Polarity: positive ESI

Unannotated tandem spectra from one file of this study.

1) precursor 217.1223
m/z,INTENSITY
157.1000,7
159.1000,22
171.1000,7
175.0000,4
181.1000,5
189.0000,100
199.0000,12
